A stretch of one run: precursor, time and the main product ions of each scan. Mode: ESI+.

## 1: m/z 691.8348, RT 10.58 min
#Product m/z	I
689.441	999
175.129	725
137.105	482
195.148	436
117.090	324
108.089	320
87.047	295
559.525	253
99.082	236
505.329	225
336.726	215
447.293	211
115.076	193
387.244	183
371.250	179
233.178	176
563.373	169
665.818	169
475.313	165
101.097	158
689.515	155
278.937	151
680.456	151
157.125	144
273.179	141
296.879	141
456.330	141
690.103	141
621.404	137
672.630	137
689.295	137
483.367	134
554.367	134
234.837	130
317.906	130
513.368	130

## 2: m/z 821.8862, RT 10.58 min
#Product m/z	I
821.887	999
820.232	431
819.905	363
802.884	349
803.225	345
803.556	328
87.045	213
818.243	205
819.558	189
115.074	159
819.246	148
200.121	141
226.952	136
203.126	135
820.040	126
81.032	118
819.601	107
706.155	98
802.557	94
706.473	90
785.097	90
819.516	89
345.237	85
706.815	80
803.880	79
750.572	75
818.596	75
311.213	71
742.486	67
257.171	66
337.094	66
561.871	66
580.076	66

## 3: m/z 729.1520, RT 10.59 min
#Product m/z	I
706.487	999
706.152	782
706.821	643
685.431	395
707.158	309
725.831	288
725.586	220
727.475	212
725.499	206
686.443	205
726.597	191
707.494	136
726.170	100
726.497	98
725.165	72
725.995	67
727.595	63
706.076	55
87.042	55
401.231	41
704.971	36
706.336	35
726.816	35
706.728	33
729.154	33
337.106	32
725.253	32
705.492	30
687.436	29
727.056	29
661.536	27
725.752	27
705.454	26
727.127	25
262.185	24
409.263	24

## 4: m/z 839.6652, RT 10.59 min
#Product m/z	I
839.659	999
337.107	140
87.043	97
821.559	88
706.817	87
836.591	84
837.031	84
757.518	81
101.101	72
130.058	71
837.578	71
835.571	69
309.285	68
501.285	65
311.282	62
837.545	62
226.951	59
304.221	59
835.529	58
262.181	56
706.150	53
822.253	53
258.084	52
505.263	52
772.499	52
200.110	49
145.068	48
801.617	48
359.211	46
806.892	46

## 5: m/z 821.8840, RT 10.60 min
#Product m/z	I
821.887	999
820.239	483
87.045	241
819.900	227
802.890	195
803.218	187
81.031	162
818.580	150
226.953	146
803.574	140
818.916	140
820.067	130
706.489	105
706.829	105
803.907	81
795.145	76
819.237	70
85.072	69
735.614	67
819.628	66
204.131	61
261.172	61
804.227	61
814.913	60
353.920	57
785.540	55
706.142	54
770.011	54
563.383	51
694.888	50
101.103	49
705.469	47

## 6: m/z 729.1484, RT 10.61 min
#Product m/z	I
706.483	999
706.144	634
706.817	566
685.435	426
725.588	343
725.490	333
727.471	280
707.156	243
725.827	232
726.595	223
686.438	186
725.153	173
726.151	126
727.595	111
707.491	93
726.518	78
429.288	49
707.806	47
725.723	42
101.093	38
195.158	38
707.029	35
687.450	35
681.901	34
331.220	31
725.240	30
615.506	29
401.231	28
706.052	28
175.133	27
654.405	26
706.362	26
705.681	26

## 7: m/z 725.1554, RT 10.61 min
#Product m/z	I
725.156	999
706.481	832
706.148	674
706.813	562
685.434	514
686.437	258
723.174	167
707.155	154
723.501	150
723.577	99
87.043	79
707.830	71
722.496	66
81.029	65
363.912	65
487.327	62
721.495	62
81.073	61
229.139	61
283.260	60
695.916	50

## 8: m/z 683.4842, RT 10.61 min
#Product m/z	I
615.495	999
366.138	661
681.561	515
616.506	481
365.135	369
338.107	331
337.106	302
367.141	114
680.710	105
339.120	99
615.439	99
617.507	93
117.093	85
175.131	83
680.969	83
664.454	75
681.051	75
367.104	72
681.501	72
663.440	68
680.550	67
495.267	59
496.349	54
429.286	53
551.332	51
643.449	51
254.982	50
267.155	50
448.299	50
109.105	49
310.304	49
365.062	49
620.407	47
668.762	46
681.734	46
258.167	45

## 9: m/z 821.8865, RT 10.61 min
#Product m/z	I
821.891	999
820.230	276
819.898	181
803.222	172
803.906	100
818.909	100
87.043	95
819.588	90
819.610	89
803.571	88
706.146	77
818.567	70
295.872	61
707.165	61
802.888	61
803.846	59
819.446	55
706.484	52
226.946	51
819.972	50
117.093	49
158.962	49
585.319	49
817.686	47
603.402	43

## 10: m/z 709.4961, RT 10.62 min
#Product m/z	I
706.485	999
706.150	867
706.820	718
707.153	378
707.487	132
641.510	54
365.134	54
707.821	36
642.519	26
705.801	20

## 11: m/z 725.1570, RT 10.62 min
#Product m/z	I
725.155	999
706.153	484
685.432	470
706.483	437
686.447	222
706.822	199
707.156	190
723.160	139
723.505	125
723.592	107
87.044	80
363.890	70
81.034	69
206.133	66
344.229	64
215.149	63
603.400	61
503.323	59
721.821	58
710.137	55
117.090	53
723.439	47
330.887	46
611.412	46
721.410	46

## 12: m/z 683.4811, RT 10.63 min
#Product m/z	I
365.135	999
615.497	984
366.141	860
616.498	795
681.567	662
337.106	441
338.109	268
617.510	174
680.955	166
339.110	163
680.721	140
81.031	131
663.448	112
681.224	103
258.168	101
277.188	99
681.423	99
615.438	94
607.400	90
87.042	88
665.468	86
108.084	82
367.141	82
620.368	79
340.113	77
336.990	73
276.958	71
680.422	69
624.153	67
626.278	67
664.449	67
554.673	65
231.063	64
559.365	64
616.399	64
612.916	62

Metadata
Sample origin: Homo sapiens
Mass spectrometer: maXis
Study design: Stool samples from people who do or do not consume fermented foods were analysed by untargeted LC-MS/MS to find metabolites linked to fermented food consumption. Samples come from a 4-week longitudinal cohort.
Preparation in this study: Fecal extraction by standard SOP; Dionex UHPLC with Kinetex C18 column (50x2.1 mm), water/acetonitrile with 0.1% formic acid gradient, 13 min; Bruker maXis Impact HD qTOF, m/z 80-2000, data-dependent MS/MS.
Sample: material: feces
Project: Danone fermentation study
